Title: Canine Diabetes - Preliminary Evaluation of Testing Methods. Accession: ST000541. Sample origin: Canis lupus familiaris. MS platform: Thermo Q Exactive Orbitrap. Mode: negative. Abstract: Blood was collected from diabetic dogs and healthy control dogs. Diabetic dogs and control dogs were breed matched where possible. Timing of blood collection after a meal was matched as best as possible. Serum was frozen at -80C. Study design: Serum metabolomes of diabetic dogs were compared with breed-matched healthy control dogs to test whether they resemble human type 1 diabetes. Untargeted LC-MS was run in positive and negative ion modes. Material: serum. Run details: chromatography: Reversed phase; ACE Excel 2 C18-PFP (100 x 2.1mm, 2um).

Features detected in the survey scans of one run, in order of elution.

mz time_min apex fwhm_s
234.9115 8.93 3.4e4 102
165.0557 8.95 3.0e5 4
119.9470 8.95 1.1e5 75
211.0612 8.95 5.1e4 4
233.0430 8.95 4.3e4 4
179.0349 8.95 3.9e4 6
146.9661 8.96 7.2e4 68
300.9020 8.96 3.3e4 33
129.9758 8.97 1.3e5 76
189.1132 8.97 5.8e4 3
151.0402 8.97 4.9e4 5
259.1186 8.97 4.3e4 4
171.1028 8.97 3.8e4 3
104.9537 8.99 1.8e5 104
231.1237 8.99 6.2e4 3
372.9013 8.99 4.4e4 87
229.1079 8.99 3.3e4 4
353.1369 9.00 3.6e4 4
92.0250 9.02 9.4e4 11
197.9632 9.02 8.4e4 69
216.1241 9.02 7.1e4 4
429.2105 9.02 5.5e4 6
98.0245 9.03 7.3e4 10
264.1242 9.03 6.7e4 3
181.0541 9.05 1.0e5 4
236.0271 9.05 9.6e4 4
302.1432 9.05 8.6e4 3
250.9785 9.05 5.7e4 4
306.0296 9.06 3.2e5 4
234.0302 9.06 3.1e5 4
312.0465 9.06 2.3e5 4
261.0492 9.06 1.4e5 3
375.1324 9.06 1.1e5 3
157.0871 9.06 9.7e4 3
374.0169 9.06 8.5e4 4
212.0483 9.06 8.4e4 3
345.1554 9.06 8.3e4 3
149.0243 9.06 6.6e4 18
185.0818 9.06 6.3e4 9
322.0017 9.06 4.5e4 3
